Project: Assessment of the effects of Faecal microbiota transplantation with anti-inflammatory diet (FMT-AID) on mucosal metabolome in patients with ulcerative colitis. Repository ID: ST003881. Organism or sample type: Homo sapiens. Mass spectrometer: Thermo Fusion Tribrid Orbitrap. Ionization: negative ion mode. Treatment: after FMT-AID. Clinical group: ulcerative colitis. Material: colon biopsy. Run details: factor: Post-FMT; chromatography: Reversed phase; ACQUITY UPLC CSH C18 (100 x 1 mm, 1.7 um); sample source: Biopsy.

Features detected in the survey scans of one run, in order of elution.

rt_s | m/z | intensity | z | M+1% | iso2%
764 | 268.848 | 1.2e4 | - | - | -
764 | 261.940 | 1.1e4 | - | - | -
766 | 211.918 | 2.0e5 | - | - | -
766 | 191.860 | 8.9e4 | - | - | -
766 | 258.819 | 5.9e4 | - | - | -
766 | 628.071 | 5.1e4 | - | - | -
766 | 143.935 | 2.1e4 | - | - | -
766 | 141.868 | 1.5e4 | - | - | -
766 | 281.855 | 1.3e4 | - | - | -
767 | 195.854 | 3.0e4 | - | - | -
767 | 333.043 | 1.4e4 | - | - | -
767 | 222.886 | 1.2e4 | - | - | -
767 | 207.015 | 1.2e4 | - | - | -
767 | 230.874 | 1.2e4 | - | - | -
767 | 123.878 | 1.1e4 | - | - | -
769 | 667.093 | 4.8e4 | - | - | -
769 | 652.082 | 2.2e4 | - | - | -
769 | 164.897 | 2.1e4 | - | - | -
769 | 151.874 | 1.2e4 | - | - | -
771 | 154.869 | 2.3e4 | - | - | -
771 | 477.566 | 1.8e4 | - | - | -
771 | 222.842 | 1.5e4 | - | - | -
771 | 112.988 | 1.3e4 | - | - | -
771 | 209.923 | 1.2e4 | - | - | -
772 | 179.842 | 7.7e4 | - | - | -
772 | 256.822 | 6.0e4 | - | - | -
772 | 219.952 | 4.4e4 | - | - | -
772 | 124.891 | 3.4e4 | - | - | -
772 | 167.928 | 2.5e4 | - | - | -
772 | 181.839 | 2.3e4 | - | - | -
772 | 205.846 | 1.0e4 | - | - | -
774 | 92.928 | 1.2e5 | - | - | -
774 | 157.863 | 1.1e5 | - | - | -
774 | 187.874 | 8.1e4 | - | - | -
774 | 177.845 | 7.6e4 | - | - | -
774 | 136.863 | 6.6e4 | - | - | -
774 | 159.860 | 6.1e4 | - | - | -
774 | 241.793 | 1.5e4 | - | - | -
774 | 112.987 | 1.5e4 | - | - | -
774 | 338.875 | 1.4e4 | - | - | -
774 | 283.914 | 1.1e4 | - | - | -
776 | 325.537 | 4.8e4 | - | - | -
776 | 165.844 | 2.5e4 | - | - | -
776 | 206.840 | 2.2e4 | - | - | -
776 | 176.884 | 2.0e4 | - | - | -
776 | 689.075 | 1.2e4 | - | - | -
776 | 668.078 | 1.1e4 | - | - | -
776 | 232.945 | 1.0e4 | - | - | -
776 | 629.074 | 1.0e4 | - | - | -
777 | 153.868 | 2.1e5 | - | - | -
777 | 155.866 | 1.4e5 | - | - | -
777 | 161.850 | 9.3e4 | - | - | -
777 | 253.827 | 6.0e4 | - | - | -
777 | 260.816 | 1.8e4 | - | - | -
777 | 156.866 | 1.7e4 | - | - | -
777 | 220.855 | 1.3e4 | - | - | -
777 | 141.912 | 1.1e4 | - | - | -
779 | 163.847 | 8.8e4 | - | - | -
779 | 164.836 | 8.0e4 | - | - | -
779 | 203.844 | 6.8e4 | - | - | -
779 | 211.831 | 3.5e4 | - | - | -
779 | 196.811 | 1.4e4 | - | - | -
779 | 181.897 | 1.3e4 | - | - | -
779 | 111.009 | 1.3e4 | - | - | -
779 | 650.053 | 1.1e4 | - | - | -
779 | 319.810 | 1.0e4 | - | - | -
781 | 193.816 | 4.2e4 | - | - | -
781 | 261.813 | 3.8e4 | - | - | -
781 | 159.879 | 2.1e4 | - | - | -
781 | 208.837 | 2.1e4 | - | - | -
781 | 410.813 | 1.1e4 | - | - | -
781 | 179.035 | 1.1e4 | - | - | -
782 | 129.867 | 1.7e4 | - | - | -
784 | 222.853 | 1.6e4 | - | - | -
784 | 82.972 | 1.2e4 | - | - | -
784 | 301.827 | 1.2e4 | - | - | -
789 | 198.808 | 1.9e4 | - | - | -
789 | 478.058 | 1.1e4 | - | - | -
791 | 171.832 | 3.8e4 | - | - | -
791 | 75.009 | 2.7e4 | - | - | -
791 | 158.847 | 1.6e4 | - | - | -
791 | 668.096 | 1.2e4 | - | - | -
796 | 171.832 | 2.6e4 | - | - | -
800 | 155.071 | 1.1e4 | - | - | -
803 | 201.113 | 1.3e4 | - | - | -
803 | 199.098 | 1.2e4 | - | - | -
803 | 164.035 | 1.2e4 | - | - | -
803 | 179.035 | 1.1e4 | - | - | -
805 | 170.046 | 1.4e4 | - | - | -
807 | 139.004 | 1.1e4 | - | - | -
809 | 141.056 | 1.2e4 | - | - | -
810 | 139.015 | 1.1e4 | - | - | -
812 | 221.852 | 6.4e4 | 1 | 27 | 103
812 | 171.832 | 3.0e4 | - | - | -
812 | 184.879 | 1.8e4 | - | - | -
812 | 233.878 | 1.6e4 | - | - | -
812 | 299.829 | 1.5e4 | - | - | -
812 | 195.904 | 1.2e4 | - | - | -
812 | 215.886 | 1.1e4 | - | - | -
814 | 146.923 | 3.6e4 | - | - | -
814 | 311.169 | 1.5e4 | - | - | -
814 | 95.025 | 1.2e4 | - | - | -
814 | 265.890 | 1.1e4 | - | - | -
814 | 161.876 | 1.1e4 | - | - | -
814 | 137.036 | 1.0e4 | - | - | -
816 | 478.059 | 1.3e4 | - | - | -
817 | 141.019 | 1.2e4 | - | - | -
819 | 179.909 | 1.3e4 | - | - | -
819 | 227.879 | 1.0e4 | - | - | -
821 | 105.018 | 1.4e4 | - | - | -
821 | 204.942 | 1.0e4 | - | - | -
831 | 114.990 | 1.5e4 | - | - | -
